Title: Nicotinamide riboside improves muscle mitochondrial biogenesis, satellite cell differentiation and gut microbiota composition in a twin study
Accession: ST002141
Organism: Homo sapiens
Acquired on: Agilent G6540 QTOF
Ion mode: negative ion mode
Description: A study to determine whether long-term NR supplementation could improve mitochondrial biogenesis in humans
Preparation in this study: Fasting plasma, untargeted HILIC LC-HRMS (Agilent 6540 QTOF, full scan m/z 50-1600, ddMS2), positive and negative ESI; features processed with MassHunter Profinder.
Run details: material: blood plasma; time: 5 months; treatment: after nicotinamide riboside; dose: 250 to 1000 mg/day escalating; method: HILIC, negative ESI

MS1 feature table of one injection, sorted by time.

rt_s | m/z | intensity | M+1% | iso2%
62 | 829.002 | 8.0e2 | - | -
62 | 963.017 | 7.7e2 | - | -
62 | 204.991 | 7.6e2 | - | -
62 | 795.003 | 7.6e2 | - | -
62 | 803.007 | 7.6e2 | - | -
62 | 132.868 | 7.5e2 | - | -
63 | 352.996 | 1.2e3 | - | -
63 | 304.987 | 1.1e3 | - | -
63 | 502.998 | 1.1e3 | - | -
63 | 587.001 | 1.1e3 | - | -
63 | 610.996 | 1.1e3 | - | -
63 | 645.000 | 1.1e3 | - | -
63 | 675.003 | 1.1e3 | - | -
63 | 578.997 | 1.0e3 | - | -
63 | 557.001 | 9.9e2 | - | -
63 | 320.993 | 9.7e2 | - | -
63 | 528.998 | 9.7e2 | - | -
63 | 859.007 | 9.3e2 | - | -
63 | 689.007 | 9.0e2 | - | -
63 | 851.017 | 8.8e2 | - | -
63 | 755.004 | 8.6e2 | - | -
63 | 839.000 | 8.2e2 | - | -
63 | 706.995 | 7.7e2 | - | -
63 | 733.013 | 7.7e2 | - | -
63 | 190.994 | 7.7e2 | - | -
63 | 889.012 | 7.6e2 | - | -
63 | 362.995 | 1.1e3 | - | -
63 | 402.993 | 9.9e2 | - | -
63 | 685.002 | 9.8e2 | - | -
63 | 659.004 | 9.4e2 | - | -
63 | 729.002 | 8.8e2 | - | -
63 | 360.991 | 7.9e2 | - | -
63 | 443.000 | 7.7e2 | - | -
63 | 771.012 | 7.6e2 | - | -
63 | 835.009 | 7.5e2 | - | -
64 | 560.998 | 1.0e3 | - | -
64 | 647.000 | 9.7e2 | - | -
64 | 997.013 | 7.5e2 | - | -
65 | 669.002 | 1.1e3 | - | -
65 | 763.005 | 8.4e2 | - | -
65 | 363.003 | 7.9e2 | - | -
65 | 698.995 | 9.0e2 | - | -
65 | 384.991 | 8.5e2 | - | -
66 | 585.001 | 7.8e2 | - | -
66 | 823.008 | 7.5e2 | - | -
66 | 240.991 | 1.2e3 | - | -
66 | 903.017 | 7.5e2 | - | -
67 | 424.992 | 1.1e3 | - | -
67 | 691.003 | 9.2e2 | - | -
67 | 526.999 | 8.0e2 | - | -
67 | 901.006 | 7.8e2 | - | -
67 | 620.991 | 7.5e2 | - | -
68 | 720.997 | 7.9e2 | - | -
68 | 692.999 | 9.6e2 | - | -
68 | 811.009 | 9.0e2 | - | -
68 | 607.002 | 8.8e2 | - | -
68 | 509.000 | 7.9e2 | - | -
69 | 306.998 | 1.1e3 | - | -
69 | 483.001 | 1.1e3 | - | -
69 | 614.992 | 9.8e2 | - | -
69 | 636.350 | 9.7e2 | - | -
69 | 410.993 | 9.1e2 | - | -
69 | 320.997 | 7.9e2 | - | -
69 | 518.994 | 7.8e2 | - | -
69 | 529.004 | 7.8e2 | - | -
70 | 449.000 | 1.0e3 | - | -
70 | 296.997 | 8.1e2 | - | -
70 | 869.018 | 7.8e2 | - | -
70 | 342.991 | 1.1e3 | - | -
70 | 505.000 | 1.0e3 | - | -
70 | 634.335 | 8.6e2 | - | -
70 | 352.994 | 8.0e2 | - | -
70 | 783.024 | 7.9e2 | - | -
71 | 392.989 | 9.4e2 | - | -
71 | 767.005 | 8.2e2 | - | -
71 | 783.011 | 8.1e2 | - | -
71 | 242.989 | 1.0e3 | - | -
71 | 259.000 | 9.9e2 | - | -
71 | 558.996 | 9.5e2 | - | -
71 | 645.002 | 8.9e2 | - | -
71 | 709.002 | 8.5e2 | - | -
71 | 714.993 | 7.7e2 | - | -
72 | 368.989 | 1.1e3 | - | -
72 | 486.990 | 1.0e3 | - | -
72 | 442.998 | 9.1e2 | - | -
72 | 535.005 | 8.2e2 | - | -
72 | 839.007 | 8.1e2 | - | -
73 | 486.997 | 1.0e3 | - | -
73 | 705.000 | 1.0e3 | - | -
73 | 318.986 | 8.6e2 | - | -
73 | 647.005 | 8.5e2 | - | -
74 | 268.989 | 1.1e3 | - | -
74 | 452.997 | 9.7e2 | - | -
74 | 361.001 | 9.2e2 | - | -
74 | 618.995 | 8.4e2 | - | -
74 | 775.002 | 7.8e2 | - | -
74 | 657.010 | 7.7e2 | - | -
74 | 365.003 | 9.8e2 | - | -
75 | 412.992 | 9.9e2 | - | -
75 | 648.996 | 8.6e2 | - | -
75 | 727.006 | 8.3e2 | - | -
75 | 544.994 | 7.8e2 | - | -
76 | 590.342 | 1.1e3 | - | -
76 | 496.999 | 9.7e2 | - | -
76 | 302.990 | 8.7e2 | - | -
76 | 771.007 | 8.3e2 | - | -
76 | 887.008 | 8.3e2 | - | -
76 | 298.997 | 9.5e2 | - | -
76 | 508.338 | 7.7e2 | - | -
77 | 236.979 | 1.1e3 | - | -
77 | 572.997 | 1.0e3 | - | -
77 | 280.985 | 1.0e3 | - | -
77 | 636.995 | 9.9e2 | - | -
77 | 262.994 | 9.0e2 | - | -
77 | 779.008 | 9.0e2 | - | -
77 | 418.995 | 8.8e2 | - | -
77 | 800.996 | 8.5e2 | - | -
77 | 436.992 | 1.2e3 | - | -
77 | 556.310 | 9.6e2 | - | -
77 | 316.985 | 9.0e2 | - | -
77 | 671.006 | 8.6e2 | - | -
78 | 322.996 | 1.1e3 | - | -
78 | 426.990 | 1.1e3 | - | -
78 | 378.999 | 9.1e2 | - | -
78 | 420.997 | 8.9e2 | - | -
78 | 316.990 | 7.6e2 | - | -
79 | 554.345 | 1.1e3 | - | -
79 | 647.000 | 1.0e3 | - | -
79 | 542.995 | 1.0e3 | - | -
79 | 494.999 | 1.0e3 | - | -
79 | 605.000 | 9.9e2 | - | -
79 | 226.996 | 9.2e2 | - | -
79 | 665.004 | 8.2e2 | 50 | -
79 | 380.996 | 8.2e2 | - | -
79 | 520.999 | 8.1e2 | - | -
79 | 711.008 | 7.8e2 | - | -
79 | 536.996 | 7.7e2 | - | -
79 | 474.996 | 1.0e3 | - | -
79 | 554.302 | 1.0e3 | - | -
79 | 627.007 | 9.0e2 | - | -
79 | 510.991 | 8.4e2 | - | -
79 | 794.999 | 8.1e2 | - | -
80 | 338.993 | 1.1e3 | - | -
80 | 423.005 | 1.1e3 | - | -
80 | 500.996 | 1.0e3 | - | -
80 | 581.008 | 8.4e2 | - | -
80 | 290.993 | 8.1e2 | - | -
80 | 723.007 | 8.0e2 | - | -
80 | 693.009 | 7.9e2 | - | -
80 | 504.309 | 7.6e2 | - | -
81 | 637.005 | 1.0e3 | - | -
81 | 514.995 | 9.9e2 | - | -
81 | 541.001 | 9.4e2 | - | -
81 | 493.003 | 9.3e2 | - | -
81 | 792.998 | 9.0e2 | - | -
81 | 360.995 | 8.5e2 | - | -
81 | 556.995 | 8.3e2 | - | -
81 | 811.012 | 7.9e2 | - | -
81 | 677.009 | 7.6e2 | - | -
81 | 465.002 | 1.1e3 | - | -
81 | 583.003 | 1.0e3 | - | -
81 | 579.001 | 9.4e2 | - | -
81 | 1554.995 | 8.9e2 | - | -
81 | 398.999 | 8.3e2 | - | -
82 | 1530.990 | 1.1e3 | 78 | -
82 | 1103.651 | 1.1e3 | - | -
82 | 538.997 | 9.7e2 | - | -
82 | 517.004 | 9.1e2 | - | -
82 | 628.998 | 7.8e2 | - | -
82 | 608.999 | 9.2e2 | - | -
82 | 562.312 | 9.1e2 | - | -
82 | 629.007 | 8.9e2 | - | -
82 | 462.996 | 8.4e2 | - | -
82 | 681.009 | 7.9e2 | - | -
82 | 871.020 | 7.5e2 | - | -
83 | 438.999 | 1.2e3 | - | -
83 | 476.998 | 9.4e2 | - | -
83 | 711.001 | 9.3e2 | - | -
83 | 483.003 | 8.6e2 | - | -
83 | 366.994 | 8.4e2 | - | -
83 | 801.008 | 7.5e2 | - | -
84 | 346.994 | 1.1e3 | - | -
84 | 344.991 | 9.9e2 | - | -
84 | 354.991 | 9.2e2 | - | -
84 | 402.995 | 8.9e2 | - | -
84 | 512.996 | 8.8e2 | - | -
84 | 353.000 | 8.7e2 | - | -
84 | 702.998 | 7.9e2 | - | -
85 | 511.000 | 1.1e3 | - | -
85 | 448.993 | 1.0e3 | - | -
85 | 458.990 | 9.9e2 | - | -
85 | 504.997 | 9.9e2 | - | -
85 | 485.000 | 9.2e2 | - | -
85 | 470.995 | 9.2e2 | - | -
85 | 658.995 | 8.0e2 | - | -
85 | 701.012 | 7.7e2 | - | -
85 | 747.002 | 1.1e3 | - | -
85 | 657.002 | 9.4e2 | - | -
85 | 332.999 | 9.2e2 | - | -
85 | 348.997 | 9.2e2 | - | -
85 | 715.003 | 8.0e2 | - | -
86 | 582.995 | 1.1e3 | - | -
86 | 476.993 | 1.0e3 | - | -
86 | 394.991 | 1.0e3 | - | -
86 | 362.993 | 1.0e3 | - | -
86 | 615.000 | 1.0e3 | - | -
86 | 528.990 | 9.9e2 | - | -
86 | 677.000 | 9.2e2 | - | -
86 | 431.001 | 9.1e2 | - | -
86 | 689.000 | 9.1e2 | - | -
86 | 621.002 | 8.9e2 | - | -
86 | 655.000 | 8.9e2 | - | -
86 | 360.994 | 8.6e2 | - | -
86 | 428.998 | 8.0e2 | - | -
87 | 344.986 | 1.1e3 | - | -
87 | 809.001 | 1.1e3 | - | -
87 | 593.000 | 1.0e3 | - | -
87 | 643.000 | 8.8e2 | - | -
87 | 292.991 | 8.5e2 | - | -
87 | 666.998 | 8.1e2 | - | -
87 | 841.008 | 8.1e2 | - | -
87 | 436.999 | 7.8e2 | - | -
87 | 570.994 | 1.1e3 | - | -
87 | 89.024 | 1.0e3 | - | -
87 | 256.986 | 9.0e2 | - | -
87 | 386.991 | 9.0e2 | - | -
87 | 418.990 | 8.8e2 | - | -
87 | 192.991 | 8.1e2 | - | -
87 | 228.990 | 7.9e2 | - | -
87 | 753.006 | 7.9e2 | - | -
88 | 373.000 | 1.1e3 | - | -
88 | 537.003 | 1.1e3 | - | -
88 | 462.994 | 1.1e3 | - | -
88 | 611.001 | 8.7e2 | - | -
88 | 366.999 | 8.4e2 | - | -
88 | 741.006 | 7.9e2 | - | -
88 | 556.324 | 7.9e2 | - | -
88 | 723.004 | 7.7e2 | - | -
88 | 739.002 | 7.6e2 | - | -
88 | 670.993 | 7.5e2 | - | -
88 | 464.996 | 1.1e3 | - | -
88 | 498.994 | 8.7e2 | - | -
88 | 624.995 | 8.7e2 | - | -
88 | 679.003 | 8.2e2 | - | -
88 | 754.999 | 8.1e2 | - | -
88 | 805.007 | 8.1e2 | - | -
88 | 775.007 | 7.7e2 | - | -
89 | 412.996 | 9.7e2 | - | -
89 | 544.995 | 9.6e2 | - | -
89 | 552.993 | 9.5e2 | - | -
89 | 556.996 | 8.8e2 | - | -
89 | 392.994 | 8.8e2 | - | -
89 | 242.988 | 8.7e2 | - | -
89 | 672.999 | 8.4e2 | - | -
89 | 634.999 | 7.5e2 | - | -
90 | 417.000 | 1.1e3 | - | -
90 | 601.000 | 1.1e3 | - | -
90 | 468.996 | 1.0e3 | - | -
90 | 410.994 | 9.9e2 | - | -
90 | 506.995 | 9.5e2 | - | -
90 | 779.000 | 8.8e2 | - | -
90 | 574.250 | 8.6e2 | - | -
90 | 777.002 | 8.5e2 | - | -
90 | 378.993 | 7.8e2 | - | -
90 | 576.995 | 7.8e2 | - | -
90 | 442.993 | 7.7e2 | - | -
90 | 406.990 | 1.2e3 | - | -
90 | 368.990 | 1.1e3 | - | -
90 | 540.994 | 1.1e3 | - | -
90 | 404.993 | 1.0e3 | - | -
90 | 434.996 | 1.0e3 | - | -
90 | 576.248 | 9.5e2 | - | -
90 | 548.994 | 9.4e2 | - | -
90 | 478.998 | 9.1e2 | - | -
90 | 474.997 | 9.0e2 | - | -
90 | 725.009 | 8.9e2 | - | -
90 | 602.997 | 8.9e2 | - | -
90 | 366.992 | 8.7e2 | - | -
90 | 524.996 | 8.5e2 | - | -
90 | 414.994 | 8.3e2 | - | -
90 | 716.998 | 8.2e2 | - | -
90 | 903.011 | 8.0e2 | - | -
90 | 240.990 | 7.8e2 | - | -
90 | 721.003 | 7.6e2 | - | -
91 | 515.002 | 8.8e2 | - | -
91 | 644.995 | 8.6e2 | - | -
91 | 256.990 | 8.4e2 | - | -
91 | 655.004 | 8.0e2 | - | -
91 | 692.998 | 7.8e2 | - | -
92 | 332.998 | 1.1e3 | - | -
92 | 482.994 | 1.1e3 | - | -
92 | 338.993 | 1.0e3 | - | -
92 | 481.000 | 1.0e3 | - | -
92 | 619.005 | 9.8e2 | - | -
92 | 426.989 | 9.4e2 | - | -
92 | 713.004 | 9.3e2 | - | -
92 | 526.994 | 9.2e2 | - | -
92 | 695.003 | 9.0e2 | - | -
92 | 386.995 | 8.8e2 | - | -
92 | 689.004 | 8.0e2 | - | -
92 | 322.990 | 8.0e2 | - | -
92 | 330.995 | 7.5e2 | - | -
92 | 546.995 | 9.5e2 | - | -
92 | 370.997 | 8.4e2 | - | -
92 | 675.004 | 7.9e2 | - | -
92 | 793.000 | 7.6e2 | - | -
93 | 487.001 | 1.1e3 | - | -
93 | 701.007 | 1.0e3 | - | -
93 | 638.999 | 8.8e2 | - | -
93 | 352.998 | 8.6e2 | - | -
93 | 601.002 | 8.2e2 | - | -
93 | 829.007 | 7.7e2 | - | -
93 | 238.996 | 7.5e2 | - | -
93 | 119.037 | 9.5e2 | - | -
94 | 588.998 | 8.3e2 | - | -
95 | 279.039 | 1.1e3 | - | -
95 | 682.999 | 9.3e2 | - | -
95 | 446.996 | 8.9e2 | - | -
95 | 341.004 | 8.7e2 | - | -
95 | 246.997 | 7.6e2 | - | -
95 | 733.000 | 7.5e2 | - | -
95 | 288.993 | 7.5e2 | - | -
95 | 564.997 | 1.1e3 | - | -
95 | 322.994 | 9.5e2 | - | -
95 | 563.003 | 8.8e2 | - | -
96 | 342.990 | 1.1e3 | - | -
96 | 414.998 | 1.1e3 | - | -
96 | 302.047 | 1.0e3 | - | -
96 | 456.992 | 9.8e2 | - | -
96 | 462.998 | 9.2e2 | - | -
96 | 716.997 | 7.9e2 | - | -
96 | 730.995 | 7.9e2 | - | -
96 | 180.989 | 7.9e2 | - | -
96 | 392.994 | 7.8e2 | - | -
96 | 382.999 | 1.0e3 | - | -
96 | 500.997 | 9.9e2 | - | -
96 | 256.985 | 9.2e2 | - | -
96 | 824.999 | 7.6e2 | - | -
97 | 224.999 | 1.0e3 | - | -
97 | 448.997 | 9.2e2 | - | -
97 | 509.000 | 8.5e2 | - | -
98 | 474.991 | 9.8e2 | - | -
98 | 362.990 | 9.0e2 | - | -
98 | 686.996 | 8.6e2 | - | -
98 | 667.002 | 8.4e2 | - | -
98 | 472.994 | 8.2e2 | - | -
98 | 305.001 | 7.7e2 | - | -
98 | 314.993 | 1.2e3 | - | -
98 | 450.995 | 1.1e3 | - | -
98 | 633.000 | 1.1e3 | - | -
98 | 662.996 | 8.5e2 | - | -
98 | 735.003 | 8.0e2 | - | -
99 | 307.000 | 9.9e2 | - | -
99 | 538.998 | 8.3e2 | - | -
99 | 717.006 | 8.3e2 | - | -
99 | 388.997 | 8.0e2 | - | -
99 | 691.004 | 7.7e2 | - | -
99 | 384.997 | 1.2e3 | - | -
99 | 653.005 | 9.2e2 | - | -
99 | 434.997 | 8.9e2 | - | -
100 | 536.999 | 1.1e3 | - | -
100 | 466.997 | 1.1e3 | - | -
100 | 736.990 | 8.5e2 | - | -
100 | 703.002 | 7.5e2 | - | -
101 | 430.996 | 1.1e3 | - | -
101 | 324.993 | 8.9e2 | - | -
101 | 520.993 | 8.9e2 | - | -
101 | 400.991 | 8.8e2 | - | -
101 | 803.004 | 8.7e2 | - | -
101 | 731.003 | 8.2e2 | - | -
101 | 774.988 | 7.5e2 | - | -
101 | 664.995 | 9.0e2 | - | -
101 | 656.994 | 9.0e2 | - | -
101 | 428.997 | 8.8e2 | - | -
101 | 749.009 | 7.9e2 | - | -
101 | 378.993 | 7.7e2 | - | -
102 | 532.994 | 1.0e3 | - | -
102 | 544.995 | 1.0e3 | - | -
102 | 382.992 | 9.8e2 | - | -
102 | 511.005 | 8.6e2 | - | -
102 | 502.993 | 8.1e2 | - | -
102 | 727.001 | 8.1e2 | - | -
102 | 829.002 | 7.5e2 | - | -
103 | 374.988 | 1.1e3 | - | -
103 | 450.990 | 9.9e2 | - | -
103 | 402.993 | 8.8e2 | - | -
103 | 552.999 | 8.4e2 | - | -
103 | 306.996 | 8.2e2 | - | -
103 | 783.004 | 8.2e2 | - | -
103 | 771.005 | 8.0e2 | - | -
103 | 474.995 | 7.8e2 | - | -
103 | 748.996 | 7.6e2 | - | -
103 | 404.993 | 7.6e2 | - | -
103 | 603.001 | 7.5e2 | - | -
103 | 490.996 | 1.0e3 | - | -
103 | 280.984 | 1.0e3 | - | -
103 | 370.997 | 9.5e2 | - | -
103 | 570.996 | 9.1e2 | - | -
103 | 769.004 | 8.3e2 | - | -
104 | 678.999 | 8.9e2 | - | -
